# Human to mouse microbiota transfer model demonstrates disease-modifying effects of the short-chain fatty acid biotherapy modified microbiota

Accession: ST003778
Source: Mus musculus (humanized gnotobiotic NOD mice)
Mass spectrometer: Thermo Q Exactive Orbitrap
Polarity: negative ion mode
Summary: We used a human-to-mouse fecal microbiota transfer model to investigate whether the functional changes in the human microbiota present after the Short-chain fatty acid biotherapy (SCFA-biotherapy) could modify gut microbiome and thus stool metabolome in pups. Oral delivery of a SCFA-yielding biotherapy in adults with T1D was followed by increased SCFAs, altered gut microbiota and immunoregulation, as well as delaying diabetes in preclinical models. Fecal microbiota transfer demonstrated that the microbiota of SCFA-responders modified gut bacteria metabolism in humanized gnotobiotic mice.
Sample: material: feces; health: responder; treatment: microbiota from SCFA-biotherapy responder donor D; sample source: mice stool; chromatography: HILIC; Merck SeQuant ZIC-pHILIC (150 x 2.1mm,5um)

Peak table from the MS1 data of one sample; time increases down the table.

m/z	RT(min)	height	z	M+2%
272.027	12.71	4.6e5	-	-
252.088	12.71	4.1e5	-	-
281.088	12.71	3.9e5	-	-
283.091	12.71	2.9e5	-	-
203.067	12.72	1.3e6	-	-
297.120	12.72	6.6e5	-	-
213.039	12.72	5.2e5	-	-
287.125	12.72	4.7e5	-	-
229.065	12.72	4.4e5	-	-
382.139	12.72	2.7e5	-	-
255.098	12.72	2.7e5	-	-
245.043	12.74	1.3e6	-	-
391.136	12.74	4.5e5	-	-
321.029	12.74	2.7e5	-	-
218.054	12.75	3.8e5	-	-
225.050	12.75	3.8e5	-	-
288.072	12.75	3.0e5	-	-
178.072	12.77	1.6e6	-	-
196.073	12.77	1.1e6	-	-
192.059	12.77	4.5e5	-	-
299.087	12.77	4.3e5	-	-
194.043	12.78	1.3e6	-	-
199.028	12.78	7.1e5	-	-
413.130	12.78	6.2e5	1	-
390.079	12.78	5.9e5	-	-
156.078	12.78	3.9e5	-	-
355.150	12.78	3.0e5	-	-
335.147	12.78	2.7e5	-	-
122.025	12.80	1.6e6	-	-
222.915	12.81	5.7e5	-	-
325.079	12.81	2.7e5	-	-
94.980	12.83	2.0e6	-	-
296.100	12.83	5.9e5	-	-
218.103	12.83	2.8e5	-	-
194.082	12.83	2.6e5	-	-
298.105	12.83	2.6e5	-	-
129.019	12.85	1.5e6	-	-
154.062	12.85	8.9e5	-	-
325.115	12.85	4.8e5	-	-
317.077	12.85	3.9e5	-	-
188.995	12.85	3.3e5	-	-
159.030	12.85	3.0e5	-	-
96.988	12.85	2.8e5	-	-
110.025	12.86	5.2e5	-	-
193.072	12.86	4.5e5	-	-
152.083	12.86	4.5e5	-	-
398.074	12.86	3.7e5	-	-
118.051	12.86	2.9e5	-	-
258.182	12.88	1.0e6	-	-
162.077	12.88	9.5e5	-	-
126.905	12.88	3.8e5	-	-
252.109	12.88	3.8e5	-	-
124.007	12.88	2.7e5	-	-
154.014	12.89	2.1e6	-	-
284.075	12.89	1.1e6	-	-
246.061	12.89	5.7e5	-	-
312.914	12.89	4.1e5	-	-
224.067	12.89	3.8e5	-	-
357.077	12.89	3.6e5	-	-
255.062	12.89	2.9e5	-	-
389.169	12.89	2.6e5	-	-
306.058	12.91	2.6e5	-	-
253.093	12.92	1.3e6	-	-
348.081	12.92	7.1e5	-	-
197.068	12.92	5.2e5	-	-
327.102	12.92	4.7e5	-	-
263.097	12.94	8.0e5	-	-
316.088	12.94	2.7e5	-	-
185.013	12.95	5.3e5	-	-
167.021	12.97	1.7e6	-	-
239.056	12.97	1.3e6	-	-
307.097	12.97	6.9e5	-	-
328.133	12.97	6.3e5	-	-
148.077	12.97	5.1e5	-	-
273.121	12.97	5.0e5	-	-
238.093	12.97	4.8e5	-	-
228.051	12.97	4.0e5	-	-
135.056	12.97	2.8e5	-	-
197.045	12.98	1.2e6	-	-
123.056	12.98	7.8e5	-	-
288.122	12.98	7.3e5	-	-
222.098	12.98	5.9e5	-	-
366.115	12.98	5.2e5	-	-
359.091	12.98	5.0e5	-	-
330.131	12.98	3.9e5	-	-
144.103	12.98	3.2e5	-	-
328.102	12.98	2.9e5	-	-
206.103	12.98	2.6e5	-	-
433.114	12.98	2.6e5	-	-
213.088	13.00	1.6e6	1	10
280.055	13.00	4.3e5	-	-
258.073	13.01	2.4e6	1	-
242.041	13.01	2.0e6	-	-
325.101	13.01	1.2e6	-	-
267.072	13.01	1.0e6	-	-
339.095	13.01	9.5e5	-	-
275.108	13.01	3.9e5	-	-
319.115	13.03	9.2e5	-	-
308.013	13.03	8.5e5	-	-
545.171	13.03	6.9e5	-	-
232.093	13.03	4.6e5	-	-
201.088	13.03	3.1e5	-	-
484.194	13.03	2.6e5	-	-
214.072	13.04	7.9e5	-	-
289.070	13.04	6.1e5	-	-
177.067	13.04	5.5e5	-	-
365.013	13.04	4.7e5	-	-
492.183	13.04	4.2e5	-	-
386.131	13.04	3.8e5	-	-
348.005	13.04	3.0e5	-	-
362.183	13.06	1.8e6	1	-
242.067	13.06	9.7e5	-	-
190.094	13.06	9.3e5	-	-
282.109	13.06	7.5e5	-	-
384.165	13.06	4.0e5	-	-
343.031	13.07	1.6e6	-	-
488.308	13.07	4.4e5	-	-
307.066	13.07	3.7e5	-	-
212.076	13.07	2.8e5	-	-
360.090	13.07	2.6e5	-	-
94.980	13.09	2.0e6	-	-
245.114	13.09	9.3e5	-	-
145.062	13.09	5.8e5	-	-
213.007	13.09	3.7e5	-	-
258.108	13.10	1.1e6	-	-
201.040	13.12	2.0e6	-	-
202.072	13.12	1.9e6	1	-
296.087	13.12	6.1e5	-	-
202.083	13.12	4.8e5	-	-
725.192	13.12	4.8e5	-	-
121.041	13.12	3.4e5	-	-
229.130	13.12	2.7e5	-	-
211.028	13.12	2.6e5	-	-
94.980	13.13	2.1e6	-	-
405.071	13.13	8.0e5	-	-
234.061	13.13	3.9e5	-	-
343.102	13.13	2.9e5	-	-
182.997	13.15	1.1e6	-	-
239.077	13.15	4.7e5	-	-
159.066	13.15	4.1e5	-	-
223.023	13.15	3.4e5	-	-
228.099	13.15	3.3e5	-	-
195.992	13.15	2.8e5	-	-
164.039	13.16	1.0e6	-	-
403.103	13.16	8.0e5	1	-
713.473	13.16	5.1e5	-	-
340.115	13.16	2.7e5	-	-
415.173	13.16	2.6e5	-	-
305.088	13.18	2.6e6	1	-
156.943	13.18	1.1e6	-	-
161.056	13.18	3.3e5	-	-
355.163	13.18	2.7e5	-	-
256.059	13.19	8.0e5	-	-
140.966	13.19	5.5e5	-	-
293.045	13.19	3.9e5	-	-
229.083	13.21	6.4e5	-	-
314.071	13.22	4.6e5	-	-
283.079	13.22	2.9e5	-	-
256.094	13.24	5.0e5	-	-
397.160	13.24	3.3e5	-	-
209.045	13.25	1.1e6	-	-
677.213	13.25	6.4e5	-	-
385.093	13.27	1.5e6	1	-
304.104	13.27	1.3e6	1	-
201.124	13.27	6.7e5	-	-
173.093	13.27	6.6e5	-	-
411.057	13.27	4.3e5	-	-
786.411	13.27	3.3e5	1	-
359.075	13.27	2.8e5	-	-
334.077	13.29	1.0e6	-	-
244.046	13.29	8.7e5	-	-
489.302	13.29	6.1e5	-	-
234.044	13.29	3.1e5	-	-
345.142	13.29	2.8e5	-	-
318.131	13.30	1.3e6	-	-
189.077	13.30	9.2e5	-	-
593.150	13.30	6.4e5	-	-
287.090	13.30	3.8e5	-	-
315.094	13.30	3.0e5	-	-
174.077	13.32	1.3e6	-	-
372.224	13.32	5.5e5	-	-
221.012	13.33	7.1e5	-	-
87.009	13.33	3.9e5	-	-
244.166	13.33	2.7e5	-	-
335.123	13.35	5.4e5	-	-
113.035	13.35	4.7e5	-	-
201.051	13.35	2.8e5	-	-
330.080	13.36	1.3e6	-	-
285.084	13.36	1.1e6	-	-
115.004	13.36	5.9e5	-	-
207.051	13.36	5.1e5	-	-
264.054	13.36	3.0e5	-	-
203.067	13.38	1.1e6	-	-
194.032	13.38	2.8e5	-	-
809.256	13.39	4.9e5	-	-
247.082	13.41	2.1e6	1	-
279.096	13.41	4.4e5	-	-
253.131	13.41	2.9e5	-	-
257.114	13.42	2.8e6	-	-
208.025	13.42	4.5e5	-	-
331.081	13.42	3.2e5	-	-
294.084	13.44	6.6e5	-	-
295.103	13.45	1.5e6	-	-
87.009	13.45	4.0e5	-	-
364.049	13.47	8.3e5	-	-
326.087	13.47	2.5e5	-	-
163.025	13.48	5.9e5	-	-
321.168	13.48	5.6e5	-	-
366.046	13.48	5.0e5	1	67
224.020	13.48	4.1e5	-	-
235.046	13.48	3.8e5	-	-
236.057	13.48	3.8e5	-	-
310.104	13.48	3.0e5	-	-
226.083	13.50	9.3e5	-	-
418.146	13.50	7.6e5	-	-
175.072	13.50	3.0e5	-	-
351.039	13.50	2.8e5	-	-
191.067	13.52	5.2e5	-	-
288.084	13.52	4.1e5	-	-
355.149	13.53	6.0e5	-	-
274.057	13.53	3.8e5	-	-
217.036	13.53	2.6e5	-	-
271.130	13.55	1.1e6	-	-
306.106	13.55	7.7e5	-	-
220.082	13.55	4.6e5	-	-
329.147	13.55	4.5e5	-	-
187.109	13.55	3.6e5	-	-
187.061	13.56	8.0e5	-	-
563.140	13.56	5.4e5	-	-
195.008	13.56	4.1e5	-	-
941.296	13.56	3.9e5	-	-
356.157	13.56	3.0e5	-	-
217.018	13.56	2.6e5	-	-
273.146	13.58	6.5e5	-	-
252.062	13.59	1.4e6	-	-
294.008	13.59	6.3e5	-	-
362.134	13.59	6.1e5	-	-
125.528	13.59	3.1e5	-	-
407.157	13.59	2.8e5	-	-
275.125	13.61	1.6e6	1	-
243.062	13.61	5.4e5	-	-
324.118	13.61	5.1e5	-	-
241.130	13.61	4.4e5	-	-
318.065	13.61	3.8e5	-	-
377.120	13.61	3.5e5	-	-
185.012	13.61	2.8e5	-	-
228.037	13.64	1.9e6	-	-
363.166	13.64	7.7e5	1	-
238.083	13.64	5.3e5	-	-
303.139	13.64	4.9e5	-	-
191.056	13.65	2.8e6	1	-
212.056	13.65	1.7e6	-	-
267.051	13.65	3.9e5	-	-
302.107	13.65	3.0e5	-	-
266.069	13.65	2.5e5	-	-
355.114	13.67	9.7e5	-	-
371.218	13.67	6.1e5	-	-
456.173	13.67	3.9e5	-	-
286.060	13.67	2.6e5	-	-
301.104	13.70	2.4e6	-	-
250.045	13.70	7.5e5	-	-
377.095	13.70	2.6e5	-	-
224.056	13.71	2.8e6	-	-
272.089	13.71	1.5e6	1	-
333.131	13.71	5.4e5	-	-
374.157	13.71	4.6e5	-	-
215.033	13.71	4.3e5	-	-
358.055	13.71	4.2e5	-	-
250.082	13.71	2.7e5	-	-
154.018	13.73	8.2e5	-	-
267.029	13.73	5.0e5	-	-
1073.337	13.73	3.2e5	1	-
148.061	13.73	2.7e5	-	-
232.082	13.74	6.3e5	-	-
206.042	13.74	3.8e5	-	-
174.041	13.74	3.5e5	-	-
123.069	13.74	3.1e5	-	-
266.028	13.74	3.1e5	-	-
122.086	13.74	2.6e5	-	-
222.019	13.76	4.4e5	-	-
219.087	13.76	4.3e5	-	-
225.060	13.76	3.4e5	-	-
285.060	13.76	3.3e5	-	-
536.165	13.76	2.6e5	-	-
205.035	13.78	1.2e6	-	-
286.105	13.78	9.0e5	-	-
197.012	13.78	6.0e5	-	-
227.056	13.78	4.3e5	-	-
409.135	13.78	3.6e5	-	-
317.099	13.78	3.0e5	-	-
313.099	13.78	2.9e5	-	-
258.073	13.79	1.0e6	-	-
152.035	13.79	4.8e5	-	-
107.049	13.79	3.7e5	-	-
275.089	13.81	7.7e5	-	-
310.093	13.81	4.0e5	-	-
459.173	13.81	3.2e5	-	-
94.029	13.82	4.9e5	-	-
110.976	13.82	2.7e5	-	-
239.115	13.84	1.3e6	1	-
280.104	13.84	7.0e5	-	-
258.061	13.85	1.9e6	-	-
225.040	13.85	3.6e5	-	-
315.094	13.85	2.9e5	-	-
231.051	13.87	6.0e5	-	-
203.104	13.87	5.4e5	-	-
182.057	13.87	4.5e5	-	-
360.123	13.87	4.2e5	-	-
206.067	13.87	3.9e5	-	-
306.138	13.88	1.2e6	-	-
296.077	13.88	8.1e5	-	-
218.078	13.90	3.7e5	-	-
343.061	13.91	2.7e5	-	-
270.109	13.93	1.5e6	1	-
327.116	13.93	6.5e5	-	-
415.180	13.93	4.9e5	-	-
350.158	13.94	5.4e5	-	-
371.157	13.94	4.9e5	-	-
274.080	13.94	2.7e5	-	-
152.064	13.96	3.3e5	-	-
299.136	13.97	1.6e6	-	-
263.089	13.97	3.3e5	-	-
181.072	13.99	1.0e6	-	-
224.068	13.99	9.5e5	-	-
335.092	14.02	2.8e5	-	-
405.151	14.03	3.2e5	-	-
176.056	14.05	1.1e6	-	-
414.198	14.05	5.7e5	-	-
358.162	14.05	2.6e5	-	-
285.028	14.06	3.8e5	-	-
431.168	14.06	2.8e5	-	-
313.056	14.06	2.7e5	-	-
210.077	14.06	2.6e5	-	-
385.093	14.08	2.7e6	1	5
333.028	14.08	7.6e5	-	-
181.029	14.08	5.0e5	-	-
341.135	14.08	3.5e5	-	-
234.019	14.08	2.6e5	-	-
203.056	14.10	6.1e5	-	-
222.098	14.10	5.2e5	-	-
146.061	14.10	4.8e5	-	-
157.014	14.11	4.7e5	-	-
202.035	14.11	4.0e5	-	-
403.103	14.13	3.2e5	-	-
267.098	14.14	2.5e6	1	-
203.067	14.14	1.9e6	-	-
217.119	14.14	1.0e6	1	-
161.999	14.14	2.7e5	-	-
223.109	14.16	1.5e6	1	-
472.159	14.16	5.6e5	-	-
158.046	14.16	2.8e5	-	-
335.146	14.17	6.5e5	-	-
190.051	14.17	6.2e5	-	-
295.130	14.17	5.8e5	-	-
209.066	14.17	4.6e5	-	-
289.081	14.17	3.0e5	-	-
800.249	14.17	2.9e5	-	-
251.140	14.19	3.3e5	-	-
248.077	14.20	9.8e5	-	-
261.109	14.20	5.0e5	-	-
174.077	14.22	5.1e5	-	-
233.067	14.22	4.9e5	-	-
218.067	14.23	1.3e6	-	-
231.098	14.23	7.4e5	-	-
311.123	14.23	5.1e5	-	-
202.083	14.23	3.1e5	-	-
207.992	14.25	2.8e6	1	-
288.120	14.25	1.2e6	-	-
329.030	14.25	9.0e5	-	-
164.011	14.25	5.0e5	-	-
866.270	14.25	3.0e5	-	-
314.086	14.26	9.5e5	1	-
281.125	14.26	8.1e5	1	-
245.043	14.26	4.7e5	1	-
424.183	14.26	3.8e5	-	-
215.067	14.26	2.6e5	-	-
164.048	14.28	6.5e5	2	-
237.061	14.29	6.3e5	-	-
392.194	14.31	7.3e5	1	-
336.072	14.31	3.3e5	-	-
487.305	14.32	1.6e6	-	-
269.114	14.32	1.1e6	-	-
263.060	14.32	1.0e6	1	-
319.115	14.32	6.9e5	-	-
196.054	14.32	5.9e5	-	-
509.093	14.32	5.0e5	1	-
285.111	14.32	4.0e5	-	-
377.167	14.32	3.0e5	-	-
237.124	14.32	2.7e5	-	-
301.067	14.32	2.7e5	-	-
866.770	14.32	2.6e5	-	-
96.970	14.34	1.7e6	-	-
250.093	14.34	6.0e5	-	-
274.128	14.34	5.0e5	-	-
360.141	14.34	3.7e5	-	-
344.005	14.34	3.4e5	-	-
382.197	14.34	3.2e5	-	-
320.044	14.35	7.3e5	-	-
98.967	14.35	6.9e5	-	-
250.039	14.35	4.1e5	-	-
